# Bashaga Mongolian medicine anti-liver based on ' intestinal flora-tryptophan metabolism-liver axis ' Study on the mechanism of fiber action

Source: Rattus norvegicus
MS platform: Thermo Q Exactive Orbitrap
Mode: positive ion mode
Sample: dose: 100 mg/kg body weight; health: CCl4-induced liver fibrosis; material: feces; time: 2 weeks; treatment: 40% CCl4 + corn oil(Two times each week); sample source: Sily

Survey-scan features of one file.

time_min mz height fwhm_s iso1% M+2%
9.44 145.101 8.1e5 11 - -
9.44 177.127 7.8e5 9 - -
9.44 499.376 7.5e5 34 - -
9.44 187.148 7.5e5 11 - -
9.44 647.449 6.8e5 13 35 -
9.44 271.205 6.5e5 9 - -
9.44 227.179 5.7e5 9 - -
9.44 381.315 5.3e5 11 - -
9.44 379.336 4.9e5 9 - -
9.44 645.433 4.3e5 17 - -
9.44 515.334 4.2e5 17 - -
9.44 213.164 4.2e5 9 - -
9.44 481.329 3.9e5 9 - -
9.44 231.211 3.8e5 30 - -
9.44 653.531 3.7e5 15 - -
9.44 235.206 3.3e5 9 - -
9.44 586.418 3.1e5 21 - -
9.44 374.225 3.1e5 28 - -
9.44 283.242 2.9e5 21 - -
9.44 215.983 2.4e5 17 - -
9.44 445.277 2.3e5 61 - -
9.44 460.310 2.2e5 19 - -
9.44 630.441 2.1e5 19 - -
9.44 509.383 2.0e5 11 - -
9.44 557.381 1.8e5 24 - -
9.47 219.174 2.3e6 11 15 -
9.47 313.252 2.1e6 9 - -
9.47 331.263 1.9e6 6 - -
9.47 385.310 1.8e6 6 - -
9.47 175.148 1.8e6 11 - -
9.47 259.205 1.5e6 9 - -
9.47 327.268 1.3e6 6 - -
9.47 215.179 1.2e6 13 - -
9.47 193.159 1.2e6 11 - -
9.47 347.294 1.1e6 11 - -
9.47 231.174 1.1e6 9 - -
9.47 133.101 1.1e6 11 - -
9.47 233.190 9.9e5 11 - -
9.47 161.133 9.0e5 11 - -
9.47 159.117 7.5e5 11 - -
9.47 119.086 7.1e5 11 - -
9.47 338.269 7.0e5 6 - -
9.47 551.395 6.7e5 9 - -
9.47 229.195 6.4e5 17 - -
9.47 339.268 5.8e5 11 - -
9.47 185.133 4.6e5 9 - -
9.47 241.195 4.6e5 9 - -
9.47 631.454 4.2e5 13 - -
9.47 375.289 4.0e5 15 - -
9.47 273.221 3.9e5 9 - -
9.47 465.297 3.4e5 22 - -
9.47 627.422 3.1e5 26 - -
9.47 502.360 3.1e5 34 - -
9.47 559.397 2.7e5 21 - -
9.47 485.324 2.6e5 13 - -
9.47 459.309 2.2e5 15 - -
9.51 607.454 2.2e6 9 38 -
9.51 512.379 1.4e6 11 - -
9.51 449.335 9.0e5 9 - -
9.51 529.383 5.2e5 15 - -
9.51 261.221 4.6e5 21 - -
9.51 517.333 2.6e5 13 - -
9.55 371.326 2.2e6 6 - -
9.55 507.369 1.3e6 9 50 -
9.55 412.257 8.6e5 9 - -
9.55 354.319 5.6e5 9 - -
9.55 529.883 5.5e5 9 - -
9.55 314.268 4.2e5 17 - -
9.55 295.263 4.1e5 26 - -
9.55 500.379 2.6e5 65 - -
9.58 468.353 1.8e6 11 - -
9.58 473.308 4.2e5 13 - -
9.58 424.258 2.6e5 9 - -
9.62 310.274 1.5e6 9 18 -
9.62 485.356 1.2e6 13 53 -
9.62 263.158 5.4e5 9 - -
9.62 487.833 4.4e5 9 - -
9.62 593.332 3.3e5 9 - -
9.65 463.342 2.0e6 11 38 -
9.65 359.294 1.9e6 9 - -
9.65 309.242 1.4e6 6 - -
9.65 415.357 1.4e6 28 32 -
9.65 277.216 1.3e6 11 - -
9.65 433.367 9.3e5 9 - -
9.65 465.820 8.5e5 11 - -
9.65 429.282 7.6e5 11 - -
9.65 309.279 5.7e5 9 - -
9.65 454.829 4.6e5 9 - -
9.65 347.219 3.9e5 9 - -
9.65 519.404 3.5e5 43 - -
9.65 307.227 3.2e5 13 - -
9.65 633.436 3.2e5 11 - -
9.65 359.201 3.1e5 15 - -
9.65 721.488 2.4e5 28 - -
9.65 417.244 2.4e5 17 - -
9.65 385.383 1.8e5 15 - -
9.69 369.351 2.3e6 52 - -
9.69 343.222 1.4e6 6 - -
9.69 471.347 1.1e6 11 43 -
9.69 443.807 8.9e5 9 60 -
9.69 434.324 8.3e5 6 - -
9.69 179.143 5.9e5 9 - -
9.69 111.117 5.3e5 9 - -
9.69 165.127 5.0e5 13 - -
9.69 130.154 3.1e5 19 - -
9.69 132.166 1.9e5 15 - -
9.69 424.303 1.8e5 13 - -
9.73 441.330 1.8e6 9 66 -
9.73 399.326 1.7e6 17 23 -
9.73 465.312 1.4e6 11 - -
9.73 417.336 9.5e5 11 - -
9.73 864.625 8.1e5 11 41 -
9.73 432.816 6.0e5 9 - -
9.73 421.341 5.0e5 9 - -
9.73 200.250 3.8e5 13 - -
9.73 282.279 2.1e5 15 - -
9.73 443.315 1.6e5 11 - -
9.76 380.300 2.0e6 9 - -
9.76 820.598 1.8e6 11 52 -
9.76 413.378 8.6e5 19 31 -
9.76 385.256 8.6e5 13 - -
9.76 443.330 7.3e5 13 - -
9.76 421.794 6.9e5 9 - -
9.76 410.804 5.0e5 6 - -
9.76 341.305 4.4e5 13 - -
9.76 249.258 4.3e5 9 - -
9.76 326.305 3.4e5 11 - -
9.80 300.289 1.9e6 6 - -
9.80 781.527 1.1e6 9 - -
9.80 355.282 1.0e6 13 - -
9.80 501.339 1.0e6 9 - -
9.80 467.313 6.0e5 11 - -
9.80 471.309 5.5e5 11 - -
9.80 530.364 5.5e5 9 - -
9.80 428.152 5.2e5 19 - -
9.80 430.149 4.2e5 19 - -
9.80 570.545 3.5e5 22 - -
9.80 461.324 2.5e5 22 - -
9.80 695.339 2.4e5 39 - -
9.80 558.384 2.3e5 56 - -
9.80 511.303 2.0e5 15 - -
9.80 517.388 1.9e5 15 - -
9.80 591.887 1.7e5 26 - -
9.83 261.221 1.0e6 17 - -
9.83 257.190 8.9e5 9 - -
9.83 243.211 7.6e5 11 - -
9.83 241.195 6.8e5 9 - -
9.83 737.500 6.8e5 13 - -
9.83 111.081 6.2e5 9 - -
9.83 131.086 4.9e5 15 - -
9.83 137.133 4.9e5 11 - -
9.83 358.295 4.7e5 13 - -
9.83 352.284 4.7e5 11 - -
9.83 758.569 3.4e5 28 - -
9.83 283.242 3.4e5 9 - -
9.83 151.112 2.9e5 22 - -
9.83 782.568 2.8e5 22 - -
9.87 229.195 2.3e6 9 - -
9.87 482.399 2.3e6 9 - -
9.87 354.300 2.1e6 6 - -
9.87 163.148 2.1e6 9 - -
9.87 497.360 2.0e6 19 - -
9.87 205.159 2.0e6 9 - -
9.87 133.101 1.9e6 9 - -
9.87 297.279 1.9e6 24 25 -
9.87 135.117 1.8e6 11 - -
9.87 161.132 1.8e6 9 - -
9.87 147.117 1.6e6 9 - -
9.87 315.268 1.6e6 9 - -
9.87 187.148 1.6e6 9 - -
9.87 420.310 1.4e6 6 - -
9.87 109.102 1.4e6 11 - -
9.87 193.159 1.3e6 11 - -
9.87 119.086 1.3e6 9 - -
9.87 631.454 1.1e6 9 23 -
9.87 121.101 1.1e6 9 - -
9.87 159.117 1.1e6 13 - -
9.87 275.237 1.1e6 9 - -
9.87 205.195 1.0e6 11 - -
9.87 257.226 1.0e6 11 - -
9.87 231.211 1.0e6 9 - -
9.87 259.206 9.7e5 9 - -
9.87 243.174 9.7e5 9 - -
9.87 393.351 9.6e5 22 - -
9.87 285.221 9.6e5 9 - -
9.87 231.174 9.5e5 9 - -
9.87 459.345 9.2e5 13 - -
9.87 173.133 8.9e5 11 - -
9.87 273.221 8.9e5 9 - -
9.87 271.205 8.8e5 9 - -
9.87 145.101 8.4e5 15 - -
9.87 234.198 8.3e5 9 - -
9.87 227.179 8.1e5 9 - -
9.87 235.206 8.0e5 9 - -
9.87 336.274 7.9e5 11 - -
9.87 328.284 7.8e5 11 - -
9.87 123.117 6.7e5 22 - -
9.87 313.252 6.7e5 9 - -
9.87 602.335 6.6e5 9 - -
9.87 329.283 6.3e5 9 - -
9.87 629.438 6.2e5 15 63 -
9.87 139.112 6.1e5 13 - -
9.87 293.211 6.0e5 15 - -
9.87 459.383 5.9e5 9 - -
9.87 502.359 5.9e5 9 - -
9.87 301.253 5.7e5 9 - -
9.87 427.320 5.4e5 19 - -
9.87 341.229 5.2e5 13 - -
9.87 318.695 4.9e5 9 - -
9.87 311.273 4.9e5 9 - -
9.87 297.257 4.7e5 17 - -
9.87 179.179 4.6e5 17 - -
9.87 269.226 4.1e5 11 - -
9.87 395.367 3.8e5 26 - -
9.87 341.284 3.7e5 15 - -
9.87 223.169 3.5e5 11 - -
9.87 715.519 3.3e5 9 - -
9.87 327.268 3.1e5 9 - -
9.90 616.338 2.1e6 6 39 -
9.90 340.284 8.4e5 11 - -
9.90 671.493 3.7e5 9 - -
9.90 461.362 3.4e5 45 - -
9.90 775.437 2.7e5 19 - -
9.90 475.283 2.1e5 30 - -
9.90 670.363 2.1e5 39 - -
9.94 419.325 2.4e6 9 - -
9.94 411.326 1.6e6 9 - -
9.94 255.232 1.6e6 11 - -
9.94 429.373 1.4e6 19 34 -
9.94 397.343 1.3e6 11 - -
9.94 314.305 9.5e5 9 - -
9.94 649.448 7.9e5 11 - -
9.94 397.310 7.8e5 15 - -
9.94 317.269 4.1e5 7 - -
9.94 464.373 3.5e5 15 - -
9.94 702.499 3.3e5 17 - -
9.94 447.383 2.0e5 32 - -
9.98 237.221 2.3e6 9 - -
9.98 293.247 2.3e6 9 22 -
9.98 371.367 2.0e6 86 - -
9.98 391.320 1.7e6 11 - -
9.98 219.211 1.3e6 11 - -
9.98 490.362 1.2e6 9 - -
9.98 481.329 8.9e5 15 - -
9.98 419.351 7.6e5 28 - -
9.98 373.310 6.1e5 22 - -
9.98 370.355 6.0e5 58 - -
9.98 388.222 4.8e5 28 39 -
9.98 583.442 4.8e5 9 - -
9.98 483.345 4.1e5 17 - -
9.98 368.425 3.6e5 32 - -
9.98 201.234 3.2e5 65 - -
10.01 455.352 2.1e6 11 33 -
10.01 423.289 1.6e6 9 - -
10.01 307.263 1.5e6 6 - -
10.01 480.321 1.0e6 9 - -
10.01 605.422 7.7e5 11 - -
10.01 399.362 4.1e5 24 - -
10.01 367.336 3.3e5 22 - -
10.01 409.382 2.8e5 102 - -
10.01 125.133 2.5e5 9 - -
10.01 200.222 2.4e5 9 - -
10.01 502.394 2.3e5 13 - -
10.05 389.305 6.4e5 7 - -
10.05 561.397 6.4e5 15 - -
10.05 539.415 3.5e5 9 - -
10.05 400.329 2.1e5 15 - -
10.05 441.261 2.0e5 15 - -
10.05 473.362 1.7e5 13 - -
10.05 784.395 1.7e5 17 - -
10.05 475.251 1.6e5 17 - -
10.08 441.298 2.4e6 7 36 -
10.08 591.365 2.2e6 7 34 -
10.08 425.341 1.8e6 11 35 -
10.08 569.383 1.7e6 7 41 -
10.08 614.446 9.2e5 13 - -
10.08 517.370 6.9e5 11 - -
10.08 387.289 4.2e5 9 - -
10.08 435.346 3.7e5 22 - -
10.08 495.388 3.1e5 11 - -
10.12 303.232 1.6e6 9 - -
10.12 245.226 1.5e6 11 - -
10.12 473.345 1.1e6 13 - -
10.12 439.320 7.8e5 30 - -
10.12 550.387 7.6e5 13 43 -
10.12 379.284 6.7e5 13 - -
10.12 401.341 6.7e5 13 37 -
10.12 371.294 5.6e5 15 - -
10.12 495.308 5.4e5 11 - -
10.16 415.320 1.2e6 11 - -
10.16 437.302 1.1e6 9 - -
10.16 429.318 8.9e5 11 - -
10.16 413.305 5.9e5 9 - -
10.16 431.352 3.4e5 37 - -
10.16 463.844 2.9e5 13 - -
10.16 461.288 2.6e5 26 - -
10.16 324.201 2.0e5 17 - -
10.16 282.910 2.0e5 17 - -
10.19 341.266 2.0e6 9 - -
10.19 319.284 1.9e6 9 - -
10.19 322.274 1.8e6 9 - -
10.19 419.324 1.6e6 9 - -
10.19 363.310 1.3e6 9 - -
10.19 397.342 1.1e6 11 - -
10.19 297.240 1.1e6 9 - -
10.19 200.228 9.8e5 56 - -
10.19 385.292 9.2e5 11 - -
10.19 380.337 7.8e5 9 - -
10.19 395.294 5.0e5 13 - -
10.19 407.336 4.7e5 11 - -
10.19 201.235 4.2e5 37 - -
10.19 483.377 3.2e5 13 - -
10.19 403.246 2.7e5 22 - -
10.19 162.112 2.2e5 24 - -
10.19 273.257 1.8e5 41 - -
10.23 479.313 2.2e6 11 - -
10.23 526.394 1.9e6 9 28 -
10.23 421.310 1.1e6 9 - -
10.23 376.284 8.4e5 6 - -
10.23 455.314 7.0e5 19 35 -
10.23 385.383 3.1e5 45 - -
10.27 433.340 2.2e6 9 - -
10.27 335.151 1.6e6 6 - -
10.27 446.326 1.5e6 11 26 -
10.27 471.345 1.0e6 11 - -
10.27 357.278 1.0e6 11 34 -
10.27 663.480 9.1e5 9 34 -
10.27 495.344 7.8e5 11 - -
10.27 110.522 6.7e5 26 - -
10.27 555.349 6.7e5 9 - -
10.27 417.243 6.5e5 26 51 -
10.27 479.328 5.9e5 11 - -
10.27 425.378 5.7e5 9 - -
10.27 827.418 3.8e5 77 - -
10.27 174.957 3.7e5 26 - -
10.27 663.515 3.5e5 15 - -
10.27 457.346 3.1e5 13 - -
10.27 507.231 3.0e5 58 - -
10.27 519.404 2.1e5 19 - -
10.30 201.164 2.0e6 9 - -
10.30 633.469 1.8e6 9 - -
10.30 195.174 1.8e6 6 - -
10.30 189.164 1.7e6 11 - -
10.30 525.339 1.7e6 15 - -
10.30 273.221 1.7e6 9 - -
10.30 149.132 1.6e6 11 - -
10.30 631.453 1.6e6 11 49 -
10.30 231.174 1.6e6 9 - -
10.30 177.164 1.4e6 9 - -
10.30 205.159 1.4e6 9 - -
10.30 215.179 1.4e6 9 - -
10.30 358.331 1.4e6 9 - -
10.30 175.148 1.3e6 11 - -
10.30 269.190 1.3e6 6 - -
10.30 480.383 1.3e6 6 - -
10.30 233.190 1.2e6 11 - -
10.30 440.292 1.2e6 6 - -
10.30 485.323 1.1e6 11 - -
10.30 259.205 1.1e6 9 - -
10.30 133.101 1.1e6 9 - -
10.30 135.117 1.1e6 11 - -
10.30 187.148 1.0e6 9 - -
10.30 317.687 1.0e6 9 - -
10.30 161.132 1.0e6 11 - -
10.30 147.117 1.0e6 11 - -
10.30 423.326 9.2e5 11 - -
10.30 217.195 8.9e5 9 - -
10.30 145.101 8.9e5 6 - -
10.30 119.086 8.4e5 9 - -
10.30 173.133 7.8e5 9 - -
10.30 423.289 7.8e5 9 - -
10.30 159.117 7.3e5 9 - -
10.30 112.519 7.2e5 60 - -
10.30 255.210 7.0e5 11 - -
10.30 163.148 6.7e5 13 - -
10.30 481.344 6.2e5 13 - -
10.30 487.324 6.1e5 13 - -
10.30 559.396 5.5e5 9 - -
10.30 352.321 5.3e5 13 - -
10.30 629.439 5.1e5 24 44 -
10.30 132.035 4.9e5 58 - -
10.30 627.422 4.7e5 13 - -
10.30 611.463 3.4e5 17 - -
10.30 395.331 3.2e5 69 - -
10.30 440.325 3.2e5 19 - -
10.30 725.479 3.1e5 30 - -
10.30 112.518 3.0e5 54 - -
10.30 177.127 2.8e5 11 - -
10.30 307.225 2.5e5 13 - -
10.30 165.164 2.5e5 17 - -
10.30 544.377 2.4e5 24 - -
10.30 249.185 2.0e5 15 - -
10.34 267.268 2.2e6 11 - -
10.34 441.337 1.6e6 11 30 -
10.34 285.278 1.0e6 11 - -
10.34 481.328 6.5e5 6 - -
10.34 412.288 4.1e5 9 - -
10.34 229.272 2.7e5 80 - -
10.34 215.983 2.1e5 41 - -
10.37 355.284 2.2e6 9 - -
